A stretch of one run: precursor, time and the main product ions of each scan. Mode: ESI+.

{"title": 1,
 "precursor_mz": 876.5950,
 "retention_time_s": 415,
 "peaks": [[268.2638, 6], [299.2577, 45], [300.2592, 9], [383.2937, 7], [401.3031, 10], [419.3107, 9], [422.2660, 7], [440.2758, 100], [441.2785, 22], [442.2821, 3]]}

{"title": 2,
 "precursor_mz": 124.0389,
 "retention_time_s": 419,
 "peaks": [[114.9567, 3], [124.0388, 100]]}

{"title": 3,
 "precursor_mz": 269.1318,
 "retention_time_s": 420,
 "peaks": [[186.0921, 76], [188.9212, 100], [209.1308, 70], [210.9664, 92], [213.9588, 90], [229.1404, 78], [252.2644, 78], [254.2822, 82], [267.1532, 72], [267.1942, 88]]}

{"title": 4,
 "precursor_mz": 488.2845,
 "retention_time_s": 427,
 "peaks": [[120.9660, 7], [163.1485, 6], [247.1692, 6], [299.2596, 7], [381.2091, 6], [472.3587, 6], [485.3028, 7], [485.3915, 6], [486.3839, 16], [488.2860, 100]]}

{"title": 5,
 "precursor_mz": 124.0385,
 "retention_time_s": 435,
 "peaks": [[96.0461, 4], [124.0400, 100]]}

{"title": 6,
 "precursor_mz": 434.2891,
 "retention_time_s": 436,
 "peaks": [[134.0262, 100], [137.0591, 25], [153.0550, 10], [210.0790, 14], [211.1291, 11], [299.2576, 13], [396.3072, 13], [432.3331, 22], [432.7486, 12], [434.2915, 71]]}

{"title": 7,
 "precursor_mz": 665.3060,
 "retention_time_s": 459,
 "peaks": [[155.0104, 17], [229.0458, 11], [247.0593, 5], [309.0176, 8], [339.2873, 100], [340.2906, 22], [383.0450, 6], [647.3049, 10], [663.4418, 7], [665.3063, 13]]}

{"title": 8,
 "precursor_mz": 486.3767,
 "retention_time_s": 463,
 "peaks": [[104.1069, 8], [155.0078, 4], [184.0717, 7], [313.2719, 100], [314.2750, 25], [449.2622, 7], [467.2755, 5], [483.3639, 17], [484.3700, 7], [486.3761, 40]]}

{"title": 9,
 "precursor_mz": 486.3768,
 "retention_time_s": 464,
 "peaks": [[104.1065, 5], [155.0107, 5], [313.2712, 100], [314.2749, 19], [393.2333, 3], [449.2634, 8], [467.2776, 8], [483.3647, 15], [484.3685, 5], [486.3768, 24]]}

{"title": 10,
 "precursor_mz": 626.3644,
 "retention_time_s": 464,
 "peaks": [[188.0889, 30], [211.0311, 19], [286.0661, 21], [292.2960, 27], [405.3118, 16], [542.3251, 48], [590.3448, 32], [608.3440, 23], [623.3741, 16], [626.3663, 100]]}

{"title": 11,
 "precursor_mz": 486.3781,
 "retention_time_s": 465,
 "peaks": [[104.1081, 4], [155.0090, 5], [173.0190, 3], [313.2717, 100], [314.2770, 20], [449.2607, 6], [450.2688, 3], [467.2759, 6], [483.3644, 8], [486.3771, 21]]}

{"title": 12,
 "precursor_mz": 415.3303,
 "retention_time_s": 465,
 "peaks": [[201.1007, 62], [202.1114, 8], [215.1147, 8], [397.2564, 7], [397.3179, 52], [398.3190, 22], [413.2650, 33], [413.3464, 11], [413.3620, 12], [415.3307, 100]]}

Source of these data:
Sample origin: Mus musculus
Instrument: maXis
Study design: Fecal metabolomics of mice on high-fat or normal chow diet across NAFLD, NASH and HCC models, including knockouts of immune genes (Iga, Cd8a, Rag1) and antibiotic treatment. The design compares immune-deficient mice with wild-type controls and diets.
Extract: ethanol-water (9:1)
Material: feces
Method: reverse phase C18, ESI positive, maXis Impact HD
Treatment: high-fat diet
Antibiotics: none
Health: FVB, NASH driven HCC
Strain: FVB
Time: 5 months
Project: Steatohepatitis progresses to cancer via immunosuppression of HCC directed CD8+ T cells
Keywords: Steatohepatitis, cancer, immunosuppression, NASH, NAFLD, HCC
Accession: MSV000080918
